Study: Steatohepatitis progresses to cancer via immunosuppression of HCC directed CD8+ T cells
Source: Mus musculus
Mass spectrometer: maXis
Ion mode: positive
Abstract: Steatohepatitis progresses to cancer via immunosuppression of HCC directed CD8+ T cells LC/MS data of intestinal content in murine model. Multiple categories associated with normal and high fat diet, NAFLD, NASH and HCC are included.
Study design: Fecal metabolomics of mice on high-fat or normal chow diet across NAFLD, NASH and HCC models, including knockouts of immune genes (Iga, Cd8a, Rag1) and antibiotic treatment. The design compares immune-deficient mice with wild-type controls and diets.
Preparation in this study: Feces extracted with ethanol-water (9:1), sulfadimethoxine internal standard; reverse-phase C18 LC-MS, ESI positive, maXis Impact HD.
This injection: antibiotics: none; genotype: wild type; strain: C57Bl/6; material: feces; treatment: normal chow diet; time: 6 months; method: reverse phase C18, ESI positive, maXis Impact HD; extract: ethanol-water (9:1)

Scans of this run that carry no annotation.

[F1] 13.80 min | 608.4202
(608.420,100) (606.460,4) (370.232,3) (606.393,2) (526.352,2) (137.060,2) (472.382,2) (605.428,2) (585.532,2) (606.541,1) (562.487,1) (189.099,1) (327.286,1) (471.365,1) (604.377,1) (371.236,1) (403.343,1) (568.491,1) (605.506,1) (365.350,1) (564.442,1) (511.422,1)

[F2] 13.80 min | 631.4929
(586.440,100) (474.313,41) (530.379,38) (418.250,38) (629.509,29) (587.439,24) (216.140,17) (202.119,13) (631.486,11) (531.380,10) (362.190,10) (628.506,10) (475.311,9) (363.193,8) (217.144,7) (306.125,6) (267.134,5) (419.248,5) (588.444,5)

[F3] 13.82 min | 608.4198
(608.422,100) (606.540,8) (606.446,6) (299.305,5) (606.479,5) (370.237,5) (282.283,5) (352.188,4) (605.458,4) (579.452,4) (137.142,3) (207.105,3) (263.170,3) (299.282,3) (521.307,3) (562.446,3) (561.508,3) (117.957,2) (408.228,2) (440.809,2) (201.108,2) (216.127,2)

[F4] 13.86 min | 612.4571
(612.458,100) (370.233,40) (371.237,13) (326.267,10) (568.495,10) (471.382,9) (609.479,6) (609.408,5) (204.100,4) (569.461,4) (356.221,4) (609.325,4) (76.043,3) (174.149,3) (569.502,3) (347.080,3) (255.229,3) (223.132,3) (488.450,3) (369.990,3) (569.357,3) (526.324,3)

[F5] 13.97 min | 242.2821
(242.282,100) (146.979,12) (225.134,10) (219.980,8)

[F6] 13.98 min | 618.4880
(618.487,100) (602.454,12) (202.124,11) (603.450,9) (615.586,4) (188.103,4) (616.471,3) (590.457,3) (217.146,3) (575.435,3) (574.420,3) (174.089,2) (616.429,2) (218.152,2) (576.436,2) (574.370,2) (616.570,2) (310.148,2) (560.446,2) (324.158,2) (545.468,2) (547.384,2)

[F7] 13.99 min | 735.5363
(735.539,100) (732.581,5) (734.009,5) (164.006,5) (732.503,5) (101.071,4) (732.612,4) (205.122,3) (691.495,3) (732.738,3) (665.532,3) (224.152,3) (575.491,3) (191.188,3) (670.472,3) (597.491,3) (371.226,3) (689.473,3) (135.115,3) (696.480,3) (395.923,3) (427.348,3)

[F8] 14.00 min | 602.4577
(602.458,100) (322.140,12) (321.135,7) (587.424,5) (323.151,5) (391.211,5) (293.140,5) (572.422,4) (308.127,4) (446.263,4) (292.133,4) (432.262,4) (348.160,4) (516.344,4) (376.184,3) (460.287,3) (502.338,3) (474.303,3) (573.414,3) (294.144,3) (278.114,2) (277.144,2)

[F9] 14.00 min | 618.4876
(618.489,100) (602.462,17) (202.122,13) (603.458,10) (604.470,6) (217.140,4) (574.422,3) (616.479,3) (188.115,3) (605.477,3) (558.422,3) (575.428,3) (615.481,3) (576.446,3) (174.090,3) (216.137,2) (439.233,2) (257.237,2) (172.072,2) (591.469,2) (473.290,2) (290.989,2)

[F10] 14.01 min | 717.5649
(717.565,100) (575.505,20) (314.275,7) (576.506,6) (313.274,6) (654.546,6) (715.531,5) (714.632,5) (653.549,5) (715.567,5) (714.587,5) (715.499,5) (375.292,5) (393.304,5) (379.280,4) (714.525,4) (577.512,4) (715.627,3) (255.009,3) (101.066,3) (331.122,3) (648.538,3)

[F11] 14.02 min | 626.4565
(626.458,100) (366.205,12) (610.429,9) (202.119,5) (338.173,5) (611.428,4) (354.203,4) (406.235,4) (350.180,4) (351.180,3) (474.301,3) (322.139,3) (310.146,3) (306.146,2) (475.309,2) (337.169,2) (367.211,2) (174.090,2) (349.165,2) (305.146,2) (349.184,2) (322.170,2)

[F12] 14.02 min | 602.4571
(602.458,100) (321.138,12) (322.145,10) (323.146,8) (376.189,7) (474.300,7) (293.144,6) (502.325,5) (404.220,4) (391.213,4) (334.146,4) (516.346,4) (307.120,4) (531.375,4) (572.415,3) (588.433,3) (517.354,3) (461.309,3) (324.159,3) (278.111,2) (294.159,2) (308.124,2)

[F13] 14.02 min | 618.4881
(618.489,100) (602.454,29) (603.457,26) (202.117,11) (574.431,9) (604.469,9) (616.472,7) (572.451,6) (174.092,6) (575.426,5) (203.122,5) (616.585,5) (605.488,4) (242.086,4) (616.407,4) (586.492,4) (601.453,4) (517.364,4) (343.231,4) (589.446,3) (172.062,3) (278.114,3)

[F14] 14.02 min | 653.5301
(653.527,100) (651.490,6) (255.070,3) (589.450,3) (650.561,3) (248.172,3) (276.160,3) (280.261,3) (354.277,3) (75.045,3) (397.262,3) (510.536,3) (595.260,3) (603.584,2) (650.911,2) (564.108,2) (95.083,2) (651.591,2) (617.440,2) (632.466,2) (347.213,2) (615.545,2)

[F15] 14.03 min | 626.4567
(626.458,100) (610.423,10) (366.208,8) (202.120,6) (611.432,5) (338.173,5) (474.303,3) (350.176,3) (349.181,3) (322.140,3) (612.435,2) (307.155,2) (582.400,2) (367.204,2) (354.200,2) (351.173,2) (404.216,2) (306.151,2) (339.178,2) (542.372,2) (305.144,1) (334.156,1)

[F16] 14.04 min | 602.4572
(602.457,100) (322.142,10) (321.137,7) (587.442,5) (502.329,5) (517.347,4) (600.508,4) (323.146,4) (503.348,3) (572.410,3) (544.378,3) (545.386,3) (292.130,3) (293.142,3) (334.138,3) (404.229,3) (516.353,3) (588.438,3) (474.302,2) (391.222,2) (310.141,2) (279.093,2)

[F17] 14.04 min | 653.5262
(653.531,100) (651.502,9) (651.596,4) (353.265,4) (339.249,3) (570.496,3) (361.019,3) (615.531,3) (190.129,2) (262.241,2) (346.253,2) (650.543,2) (210.084,2) (282.286,2) (632.499,2) (249.222,2) (234.151,2) (188.096,2) (250.215,2) (593.680,2) (323.145,2) (328.266,2)

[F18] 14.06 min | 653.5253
(653.518,100) (375.295,8) (651.489,8) (651.553,5) (396.287,5) (616.532,5) (650.783,5) (414.209,4) (111.123,4) (218.161,4) (291.198,4) (346.247,4) (189.116,4) (630.966,4) (190.130,4) (247.161,4) (640.112,4) (123.080,3) (150.111,3) (202.122,3) (365.190,3) (462.930,3)

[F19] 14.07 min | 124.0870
(124.087,100) (83.062,2)

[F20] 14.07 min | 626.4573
(626.458,100) (366.207,14) (610.426,12) (202.121,8) (474.297,7) (349.170,7) (350.172,6) (351.183,6) (338.174,6) (325.162,6) (306.151,4) (310.143,4) (475.306,4) (611.435,4) (324.162,3) (320.162,3) (336.158,3) (305.140,3) (542.368,2) (612.430,2) (335.161,2) (354.198,2)

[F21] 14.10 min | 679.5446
(679.549,100) (537.488,53) (538.489,17) (677.499,9) (313.271,6) (539.498,4) (677.576,4) (639.092,4) (465.813,4) (304.265,4) (317.234,4) (676.355,4) (225.183,3) (425.325,3) (345.243,3) (416.233,3) (609.453,3) (677.263,3) (398.199,3) (269.264,3) (625.499,3) (188.101,3)

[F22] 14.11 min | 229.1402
(229.142,100) (190.126,11) (157.067,9) (227.273,8) (182.976,6) (223.154,4)

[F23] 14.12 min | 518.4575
(518.454,100) (515.362,44) (516.359,18) (211.206,9) (515.468,9) (355.178,8) (425.262,7) (474.402,7) (379.274,6) (473.407,6) (498.219,6) (512.777,6) (516.314,6) (339.181,5) (160.073,4) (477.449,3)

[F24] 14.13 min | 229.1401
(229.143,100) (124.087,10) (115.967,9) (145.953,8) (125.074,6) (188.978,6) (160.034,5)

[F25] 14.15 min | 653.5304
(653.530,100) (651.503,4) (650.498,3) (651.572,3) (346.251,3) (222.881,3) (533.457,3) (610.412,3) (651.725,2) (267.177,2) (526.413,2) (616.481,2) (651.378,2) (650.795,2) (446.261,2) (175.110,2) (650.570,2) (311.301,2) (225.035,2) (282.275,2) (431.982,2) (546.616,2)

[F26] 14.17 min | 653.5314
(653.524,100) (651.491,10) (346.251,6) (650.554,3) (273.191,3) (620.199,2) (226.947,2) (237.179,2) (616.460,2) (282.252,2) (589.274,2) (453.377,2) (456.270,2) (233.152,2) (524.096,2) (634.578,2) (651.557,2) (145.103,2) (223.124,2) (352.289,2) (337.270,2) (345.232,2)

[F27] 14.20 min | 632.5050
(632.508,100) (629.512,83) (216.138,80) (217.144,71) (630.512,37) (202.120,34) (415.360,28) (201.116,27) (562.523,25) (151.074,22) (563.517,17) (416.369,16) (616.465,14) (630.578,13) (349.272,12) (173.084,11) (366.202,10) (336.163,9) (172.066,9) (310.142,9) (415.255,9) (186.091,9)

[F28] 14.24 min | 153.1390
(153.140,100) (112.088,7) (90.066,6) (110.074,4)

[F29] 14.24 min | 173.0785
(173.079,100) (137.920,10) (130.064,8) (131.009,8)

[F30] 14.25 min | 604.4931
(604.493,100) (602.451,6) (601.544,3) (347.263,3) (590.453,2) (601.493,2) (255.001,2) (348.260,2) (301.991,1) (213.116,1) (525.304,1) (321.134,1) (322.142,1) (598.614,1) (543.292,1) (309.132,1) (579.464,1) (601.433,1) (601.613,1) (502.340,1) (530.375,1) (349.249,1)

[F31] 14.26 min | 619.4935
(604.472,100) (619.485,77) (605.480,50) (617.431,37) (308.129,29) (295.123,23) (602.457,22) (603.462,19) (617.505,16) (202.120,16) (604.346,16) (309.130,15) (350.165,13) (497.534,12) (616.470,11) (557.117,11) (279.127,10) (616.584,10) (325.267,10) (411.317,10) (617.369,10) (153.087,10)

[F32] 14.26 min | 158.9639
(90.977,100) (158.968,10)

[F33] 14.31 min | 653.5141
(653.511,100) (351.177,5) (650.412,4) (651.505,3) (650.358,3) (651.432,3) (226.955,3) (289.175,3) (632.491,3) (392.370,3) (651.572,3) (237.177,2) (265.267,2) (275.168,2) (210.075,2) (235.920,2) (536.242,2) (391.121,2) (135.084,2) (417.375,2) (395.239,2) (179.140,2)

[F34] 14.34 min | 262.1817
(196.009,100) (189.096,89) (245.142,83) (174.984,78) (170.993,56) (222.978,53) (237.975,53) (216.084,50) (233.902,50) (205.123,47) (164.105,33)

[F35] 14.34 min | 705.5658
(705.565,100) (703.575,1) (367.277,1) (702.504,1) (702.557,1)

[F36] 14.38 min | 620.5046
(620.508,100) (604.473,53) (618.484,18) (605.475,17) (202.125,10) (576.432,9) (606.483,9) (188.114,6) (617.424,5) (564.440,4) (203.123,4) (602.441,4) (364.197,4) (603.469,4) (602.469,4) (216.155,4) (617.531,4) (560.441,4) (291.127,4) (577.434,4) (278.131,3) (294.108,3)

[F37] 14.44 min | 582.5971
(282.279,100) (537.535,71) (299.305,41) (538.542,31) (281.296,20) (283.281,14) (513.396,6)

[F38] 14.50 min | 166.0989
(166.098,100) (124.087,64) (149.081,16) (123.091,16) (120.074,13) (148.086,12) (80.947,10) (126.021,5)

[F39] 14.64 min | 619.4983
(604.476,100) (605.471,44) (606.479,13) (226.956,8) (617.509,6) (114.069,6) (216.923,6) (619.508,6) (602.480,5) (616.590,5) (617.921,4)

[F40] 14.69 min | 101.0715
(101.071,100) (98.007,29) (89.003,20) (82.941,3)

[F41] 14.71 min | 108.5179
(98.015,100) (88.006,27) (87.004,22) (100.007,17) (97.996,16) (101.011,15) (97.009,14) (86.924,9) (99.947,9)

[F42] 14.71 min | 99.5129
(97.010,100) (88.005,54) (98.008,25) (89.002,19) (87.005,12) (89.106,6) (79.997,5) (92.008,5)

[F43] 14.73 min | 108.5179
(96.010,100) (87.005,76) (98.014,60) (97.010,29) (86.008,14) (77.953,6) (100.011,6) (97.990,5) (76.995,5) (106.017,5) (98.952,5) (90.948,4)

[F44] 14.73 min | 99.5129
(97.010,100) (87.006,27) (88.005,26) (96.012,17) (98.008,14) (89.003,8) (79.000,7)

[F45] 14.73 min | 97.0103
(87.006,100) (88.006,61) (95.015,58) (97.010,58) (86.006,50) (78.000,45) (85.008,45) (90.945,32)

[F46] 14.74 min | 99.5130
(97.011,100) (87.005,99) (88.005,52) (96.010,47) (98.008,29) (89.002,17) (77.999,11) (79.997,6)

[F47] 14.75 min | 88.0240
(86.006,100) (78.002,81) (74.942,21) (82.000,18) (85.008,16)

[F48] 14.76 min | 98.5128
(87.005,100) (96.010,73) (97.010,40) (88.005,23) (78.002,12) (91.009,8) (95.013,7) (86.005,5) (90.003,4)

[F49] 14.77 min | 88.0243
(86.007,100) (82.991,12) (77.002,11) (88.026,10) (78.000,6)

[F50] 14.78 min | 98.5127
(87.005,100) (96.010,73) (97.011,24) (78.000,15) (88.003,7) (88.026,5) (90.951,5)

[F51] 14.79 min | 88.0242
(78.002,100) (86.007,84) (82.998,15)

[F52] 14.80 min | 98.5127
(87.005,100) (96.010,84) (97.011,24) (90.949,10) (78.001,8) (88.004,7) (86.005,6) (90.010,5) (89.007,5)

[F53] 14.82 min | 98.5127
(87.006,100) (96.010,75) (95.012,8) (78.000,8) (86.008,6) (97.009,6) (95.034,4)

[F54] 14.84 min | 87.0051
(77.001,100) (82.981,74) (87.003,48)

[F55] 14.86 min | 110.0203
(87.005,100) (96.010,40) (99.013,29) (78.000,14) (99.949,7) (86.007,6) (95.012,4) (88.005,4)

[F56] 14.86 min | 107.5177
(86.007,100) (95.012,94) (93.022,47) (77.004,20) (105.032,20) (96.010,19) (87.004,18) (104.019,11) (88.958,11) (84.016,9) (82.981,8) (99.011,8) (95.079,5)

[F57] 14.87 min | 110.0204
(87.005,100) (96.010,44) (99.014,35) (78.000,12) (86.008,9) (98.014,6) (99.948,6) (105.016,5)

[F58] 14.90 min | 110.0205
(87.005,100) (96.010,46) (99.014,33) (78.000,18) (86.007,8) (98.015,5) (97.011,5) (99.949,4)

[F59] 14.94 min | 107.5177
(93.021,100) (86.008,99) (95.012,58) (84.016,25) (98.016,15) (104.010,14) (95.032,13) (77.004,13) (99.012,13) (88.951,11) (82.979,10) (97.950,9) (75.004,7)

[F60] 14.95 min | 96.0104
(87.005,100) (96.010,56) (86.007,14) (90.949,14) (78.000,11)
